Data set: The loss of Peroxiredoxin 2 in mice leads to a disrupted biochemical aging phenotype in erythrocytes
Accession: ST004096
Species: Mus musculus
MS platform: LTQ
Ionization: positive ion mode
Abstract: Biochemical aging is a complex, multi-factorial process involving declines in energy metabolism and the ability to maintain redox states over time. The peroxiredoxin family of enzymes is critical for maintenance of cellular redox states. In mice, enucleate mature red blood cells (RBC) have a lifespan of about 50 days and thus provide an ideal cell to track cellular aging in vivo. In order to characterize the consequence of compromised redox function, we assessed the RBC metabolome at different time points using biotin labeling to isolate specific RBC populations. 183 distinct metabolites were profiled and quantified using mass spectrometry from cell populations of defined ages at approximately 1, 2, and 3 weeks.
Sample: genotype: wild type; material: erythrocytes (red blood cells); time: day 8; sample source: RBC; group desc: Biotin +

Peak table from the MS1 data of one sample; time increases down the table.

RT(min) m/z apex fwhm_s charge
0.65 651.7 2.2e4 2 -
0.65 515.7 2.2e4 4 -
0.65 590.5 2.1e4 3 1
0.65 688.4 1.6e4 2 1
0.65 229.1 1.5e4 5 -
0.65 814.4 1.5e4 3 -
0.65 604.7 1.4e4 2 -
0.65 895.9 1.3e4 4 -
0.65 720.0 1.2e4 3 -
0.65 536.6 1.2e4 3 -
0.65 695.2 1.1e4 3 -
0.65 696.5 1.1e4 2 -
0.65 575.3 1.1e4 2 -
0.65 301.2 1.0e4 3 -
0.65 524.8 1.0e4 7 -
0.65 550.3 9.7e3 4 -
0.65 628.8 9.4e3 2 -
0.65 704.3 9.3e3 2 -
0.65 521.9 8.9e3 2 -
0.65 399.1 7.3e4 1 -
0.65 156.1 6.1e4 2 -
0.65 166.1 4.2e4 2 -
0.65 279.0 3.5e4 28 -
0.65 161.1 2.8e4 2 -
0.65 178.1 2.4e4 2 -
0.65 144.0 2.3e4 2 -
0.65 234.1 2.0e4 2 -
0.65 305.1 2.0e4 2 -
0.65 233.1 1.4e4 3 -
0.65 241.0 1.4e4 3 -
0.65 346.0 1.2e4 2 -
0.65 263.0 1.1e4 4 -
0.65 436.6 1.1e4 2 -
0.65 252.2 1.0e4 3 -
0.65 437.7 9.6e3 1 -
0.65 418.7 9.3e3 4 -
0.66 143.0 7.7e4 1 -
0.66 150.1 4.9e4 3 -
0.66 145.1 2.8e4 2 -
0.66 231.0 2.5e4 2 -
0.66 174.0 2.2e4 1 -
0.66 261.9 1.5e4 3 -
0.66 391.9 1.4e4 5 1
0.66 247.4 1.4e4 3 -
0.66 257.1 1.3e4 2 -
0.66 386.8 1.1e4 1 -
0.66 500.6 1.1e4 2 -
0.66 289.0 1.1e4 3 -
0.66 290.1 1.0e4 2 -
0.66 522.5 8.9e3 4 -
0.66 126.1 5.5e4 2 -
0.66 292.9 4.3e4 1 -
0.66 292.1 2.4e4 2 -
0.66 215.1 2.1e4 3 -
0.66 323.2 2.0e4 2 -
0.66 330.0 1.9e4 1 -
0.66 224.0 1.9e4 3 -
0.66 283.1 1.9e4 3 -
0.66 142.2 1.8e4 2 -
0.66 407.9 1.5e4 2 -
0.66 333.7 1.5e4 1 -
0.66 299.0 1.4e4 2 -
0.66 343.3 1.1e4 2 -
0.66 527.0 1.0e4 2 -
0.66 214.2 9.4e3 3 -
0.67 216.1 6.3e4 2 -
0.67 225.1 6.1e4 2 -
0.67 228.1 4.6e4 1 -
0.67 307.9 4.4e4 1 -
0.67 309.1 4.4e4 1 1
0.67 184.1 3.3e4 3 -
0.67 197.1 3.2e4 3 -
0.67 324.0 3.1e4 2 1
0.67 130.3 2.6e4 7 -
0.67 276.1 2.6e4 2 -
0.67 212.2 2.2e4 1 -
0.67 332.7 2.1e4 2 -
0.67 321.0 1.9e4 2 1
0.67 320.4 1.6e4 2 -
0.67 427.9 1.5e4 2 -
0.67 570.2 1.4e4 2 -
0.67 271.3 1.1e4 4 -
0.68 312.9 3.9e4 7 1
0.68 306.9 3.1e4 2 -
0.68 391.1 2.6e4 5 -
0.68 267.0 2.6e4 3 -
0.68 251.1 2.4e4 4 -
0.68 101.2 2.3e4 15 -
0.68 470.9 2.2e4 2 -
0.68 273.0 2.2e4 6 -
0.68 334.8 1.8e4 3 -
0.68 302.5 1.4e4 2 -
0.68 471.7 7.8e4 2 -
0.68 261.0 4.3e4 5 -
0.68 447.8 3.0e4 3 -
0.68 383.2 3.0e4 3 -
0.68 372.6 3.0e4 3 -
0.68 290.9 2.2e4 2 -
0.68 242.9 2.1e4 4 -
0.68 370.4 2.0e4 3 -
0.68 411.8 1.9e4 5 -
0.69 354.9 4.8e4 3 -
0.69 337.0 2.2e4 2 -
0.70 248.1 5.6e4 2 -
0.70 219.2 5.4e4 3 -
0.70 373.2 3.1e4 6 -
0.70 260.4 2.6e4 2 -
0.70 247.1 1.4e4 3 -
0.70 218.2 1.3e4 4 -
0.70 121.1 5.8e4 3 -
0.72 159.1 3.6e4 4 -
0.72 345.9 1.9e4 4 -
0.72 113.1 1.6e4 9 -
0.72 543.3 9.0e3 3 -
0.73 138.1 6.0e4 2 -
0.74 375.3 2.1e4 8 -
0.74 323.1 1.9e4 3 -
0.75 455.0 4.0e4 3 1
0.75 379.2 2.1e4 3 -
0.75 272.0 2.0e4 3 -
0.75 453.9 1.6e4 3 -
0.76 162.1 7.6e4 2 -
0.76 310.1 1.9e4 5 1
0.77 244.1 2.0e4 2 -
0.77 255.2 1.1e4 12 -
0.78 369.3 4.6e4 11 -
0.79 144.1 3.0e4 3 -
0.79 268.1 1.3e4 3 -
0.80 252.1 1.9e4 3 -
0.83 246.1 5.5e4 6 1
0.83 346.0 3.7e4 4 1
0.83 362.8 1.2e4 5 1
0.83 222.1 1.2e4 5 -
0.83 245.3 9.6e3 4 -
0.83 175.1 3.7e4 3 -
0.84 335.0 5.8e4 2 -
0.84 269.0 3.5e4 3 1
0.84 176.1 1.0e4 5 -
0.85 292.0 1.9e4 3 -
0.85 308.9 1.4e4 4 -
0.85 314.1 9.8e3 4 -
0.86 293.1 2.3e4 6 1
0.87 315.1 1.7e4 7 1
0.88 336.1 1.5e4 4 -
0.89 278.1 5.5e4 3 -
0.91 248.1 1.6e4 2 -
0.91 216.3 9.9e3 7 -
0.92 235.1 1.7e4 15 -
0.93 276.1 7.8e4 2 -
0.93 249.1 3.9e4 2 1
0.95 277.1 1.6e4 5 -
0.97 146.1 1.5e4 3 -
0.97 329.9 1.2e4 12 -
0.99 162.1 2.0e4 3 -
1.00 224.0 1.9e4 4 -
1.00 411.0 9.9e3 3 -
1.00 274.1 9.4e3 2 -
1.00 301.0 9.1e3 3 -
1.00 484.3 2.8e4 4 1
1.00 218.1 1.6e4 5 -
1.00 256.1 1.1e4 5 -
1.03 130.1 3.8e4 2 -
1.03 186.0 3.7e4 19 -
1.03 217.1 3.3e4 41 -
1.05 409.2 1.1e4 3 -
1.06 526.9 2.3e4 9 -
1.08 428.0 2.7e4 10 1
1.08 196.0 2.1e4 17 -
1.08 535.1 1.7e4 1 1
1.08 194.1 1.1e4 11 -
1.09 230.0 5.3e4 2 -
1.09 192.1 2.5e4 2 -
1.09 275.9 2.0e4 2 -
1.09 208.0 1.7e4 5 -
1.09 271.0 1.1e4 5 -
1.09 481.8 9.6e3 2 1
1.10 229.2 3.1e4 2 -
1.10 158.2 2.6e4 3 -
1.10 357.0 1.9e4 3 -
1.10 279.9 3.0e4 2 -
1.10 694.8 2.8e4 2 -
1.10 283.0 1.3e4 5 -
1.10 113.1 1.1e4 4 -
1.10 252.0 9.3e3 2 -
1.11 247.1 3.3e4 2 -
1.11 221.9 2.8e4 2 -
1.11 193.0 1.5e4 2 -
1.11 235.9 1.3e4 2 -
1.11 108.1 1.2e4 2 -
1.11 325.3 9.4e3 2 -
1.12 191.1 1.9e4 3 -
1.12 265.3 1.3e4 2 -
1.12 257.1 1.1e4 5 -
1.12 372.1 9.6e3 4 -
1.13 212.8 6.6e4 2 -
1.13 175.1 2.5e4 3 -
1.13 371.0 2.1e4 3 -
1.13 258.3 2.1e4 3 -
1.13 281.2 2.0e4 3 -
1.13 321.1 1.6e4 2 1
1.13 340.1 3.9e4 2 -
1.13 259.0 1.9e4 3 -
1.13 327.0 1.9e4 3 1
1.13 547.0 1.7e4 2 -
1.13 484.4 1.5e4 2 1
1.13 511.8 9.0e3 3 -
1.14 301.9 2.2e4 2 -
1.14 109.1 1.5e4 2 -
1.15 286.8 2.2e4 3 -
1.15 158.4 1.1e4 3 -
1.15 229.2 2.5e4 2 -
1.15 228.2 1.3e4 2 -
1.16 113.2 2.6e4 2 -
1.16 670.9 1.7e4 1 -
1.16 392.1 1.3e4 2 -
1.16 653.0 1.1e4 1 -
1.17 251.1 5.0e4 2 -
1.17 668.0 2.0e4 1 1
1.17 392.8 1.8e4 2 -
1.17 292.2 5.5e4 1 -
1.17 655.9 3.2e4 1 -
1.17 290.1 1.3e4 5 -
1.18 273.0 3.2e4 5 1
1.18 289.0 1.6e4 3 -
1.18 444.8 1.4e4 2 1
1.18 484.8 9.9e3 1 -
1.18 112.1 1.1e4 5 -
1.18 228.1 9.4e3 10 -
1.19 330.0 1.7e4 6 1
1.20 223.9 2.7e4 8 -
1.20 236.0 1.1e4 5 -
1.21 428.1 1.9e4 8 -
1.21 744.0 1.4e4 4 1
1.21 110.3 8.9e3 5 -
1.22 197.0 3.3e4 4 -
1.22 364.1 1.7e4 5 -
1.22 215.0 1.6e4 11 -
1.22 233.4 1.4e4 3 -
1.22 214.1 1.3e4 11 -
1.22 177.0 1.0e4 11 -
1.22 109.1 1.0e4 5 -
1.22 211.0 2.0e4 23 -
1.22 111.1 1.0e4 7 -
1.23 177.2 9.4e3 5 -
1.24 348.9 7.9e4 3 1
1.24 166.1 3.4e4 24 -
1.24 412.1 9.8e3 2 -
1.25 383.1 3.0e4 2 -
1.25 404.1 1.1e4 3 1
1.26 247.1 1.9e4 3 -
1.26 248.1 1.6e4 2 -
1.26 384.2 1.4e4 2 -
1.26 209.9 4.8e4 10 -
1.26 212.1 1.3e4 11 -
1.26 134.1 1.2e4 11 -
1.27 205.1 3.5e4 11 -
1.27 121.1 3.3e4 3 -
1.27 344.2 2.2e4 3 1
1.27 200.1 1.7e4 14 -
1.27 352.1 1.1e4 2 -
1.28 160.1 1.3e4 11 -
1.28 246.1 1.0e4 11 -
1.29 366.1 2.4e4 2 1
1.29 340.1 1.0e4 2 -
1.29 276.1 3.0e4 2 1
1.29 128.2 1.2e4 11 -
1.30 279.0 3.3e4 10 -
1.30 235.0 2.6e4 2 -
1.30 206.1 1.3e4 11 -
1.30 237.1 1.3e4 3 -
1.31 129.1 6.6e4 3 -
1.31 138.3 4.3e4 4 -
1.31 145.1 3.2e4 4 -
1.31 470.1 2.9e4 2 1
1.31 209.2 2.1e4 9 -
1.31 213.0 1.7e4 9 -
1.31 237.9 1.2e4 3 -
1.31 312.2 1.1e4 2 -
1.31 130.1 7.7e4 2 -
1.31 234.0 3.5e4 11 -
1.31 556.2 1.1e4 2 -
1.32 147.1 4.6e4 3 -
1.32 131.1 1.8e4 12 -
1.32 274.1 1.7e4 3 -
1.32 336.1 1.5e4 2 -
1.32 190.1 1.3e4 11 -
1.32 233.3 1.3e4 2 -
1.32 132.1 1.2e4 11 -
1.33 165.0 2.0e4 11 -
1.33 394.4 1.7e4 5 -
1.33 218.1 1.2e4 10 -
1.34 198.0 4.0e4 2 -
1.34 162.1 1.3e4 11 -
1.34 336.5 3.3e4 1 -
1.34 334.0 1.6e4 3 -
1.34 447.2 1.2e4 2 1
1.34 790.7 1.2e4 2 -
1.34 410.3 1.0e4 2 -
1.34 335.2 1.0e4 3 -
1.34 283.2 9.9e3 4 -
1.35 705.2 7.0e4 1 1
1.35 291.8 6.1e4 2 1
1.35 640.3 4.6e4 1 -
1.35 704.5 3.8e4 3 -
1.35 666.0 2.8e4 2 -
1.35 355.0 2.3e4 2 1
1.35 366.0 2.3e4 1 -
1.35 799.0 1.9e4 2 -
1.35 409.1 1.7e4 1 -
1.35 424.1 1.5e4 3 -
1.35 380.9 1.4e4 2 -
1.35 411.5 1.2e4 4 -
1.35 281.2 1.2e4 3 -
1.35 406.6 9.6e3 2 -
1.35 445.5 9.3e3 2 -
1.35 464.1 9.2e3 2 -
1.35 333.5 3.2e4 2 -
1.35 337.1 3.1e4 2 -
1.35 400.3 2.9e4 2 -
1.35 420.3 1.7e4 2 -
1.35 580.0 1.7e4 2 1
1.35 337.9 1.3e4 4 -
1.35 426.6 1.1e4 2 -
1.35 353.9 1.1e4 2 -
1.35 278.3 1.0e4 11 -
1.35 319.0 1.0e4 3 -
1.35 407.3 9.7e3 2 -
1.35 381.6 9.6e3 3 -
1.35 505.0 9.1e3 2 -
1.36 182.1 4.5e4 2 -
1.36 370.3 2.8e4 3 -
1.36 609.8 2.4e4 2 -
1.36 320.0 2.2e4 2 -
1.36 544.2 2.2e4 3 -
1.36 545.2 2.1e4 1 -
1.36 504.0 1.5e4 2 -
1.36 393.3 1.3e4 4 -
1.36 462.4 1.1e4 1 -
1.36 383.7 8.9e3 2 -
1.37 174.1 2.8e4 8 -
1.37 359.3 2.6e4 1 -
1.37 184.1 1.9e4 21 -
1.37 159.1 1.6e4 10 -
1.38 605.8 6.9e4 8 -
1.38 329.4 1.5e4 2 -
1.39 388.2 5.4e4 2 1
1.39 262.0 2.5e4 2 -
1.39 328.2 1.5e4 4 -
1.39 122.2 1.2e4 9 -
1.40 190.1 1.5e4 8 -
1.40 396.1 5.2e4 3 1
1.40 329.9 1.8e4 5 1
1.40 238.1 1.5e4 2 -
1.40 134.1 1.5e4 8 -
1.41 394.5 3.2e4 3 -
1.41 226.1 1.5e4 3 -
1.42 218.1 6.8e4 2 1
1.42 232.0 1.3e4 7 -
1.43 233.2 1.5e4 7 -
1.43 120.2 1.2e4 8 -
1.43 366.1 9.3e3 2 -
1.43 322.1 4.0e4 2 1
1.43 200.1 2.1e4 8 -
1.43 244.1 9.1e3 7 -
1.44 239.1 1.1e4 19 -
1.45 268.1 1.2e4 2 -
1.45 365.1 9.8e3 3 -
1.46 148.1 1.9e4 9 -
1.46 205.1 3.4e4 8 -
1.46 217.0 3.1e4 9 -
1.46 165.0 2.0e4 9 -
1.46 160.1 1.3e4 8 -
1.47 121.1 5.6e4 8 -
1.47 209.1 2.1e4 5 -
1.47 329.3 1.0e4 5 -
1.50 366.2 2.1e4 2 1
1.50 157.1 4.4e4 2 -
1.50 241.0 4.2e4 2 -
1.50 590.0 2.3e4 2 -
1.50 739.2 1.9e4 2 -
1.50 322.0 1.8e4 2 -
1.50 351.0 1.8e4 3 -
1.50 536.1 1.8e4 2 -
1.50 280.1 1.7e4 3 -
1.50 319.2 1.5e4 3 -
1.50 277.9 1.4e4 3 -
1.50 267.2 1.3e4 5 -
1.51 529.1 4.1e4 2 1
1.51 194.1 3.6e4 3 -
1.51 739.7 2.4e4 2 -
1.51 248.0 2.2e4 2 -
1.51 332.7 2.2e4 2 -
1.51 401.5 1.9e4 2 -
1.51 276.9 1.9e4 1 -
1.51 293.2 1.8e4 3 -
1.51 536.9 1.8e4 3 -
1.51 357.9 1.7e4 3 1
1.51 351.9 1.6e4 3 -
1.51 302.9 1.5e4 2 -
1.51 327.1 1.4e4 3 -
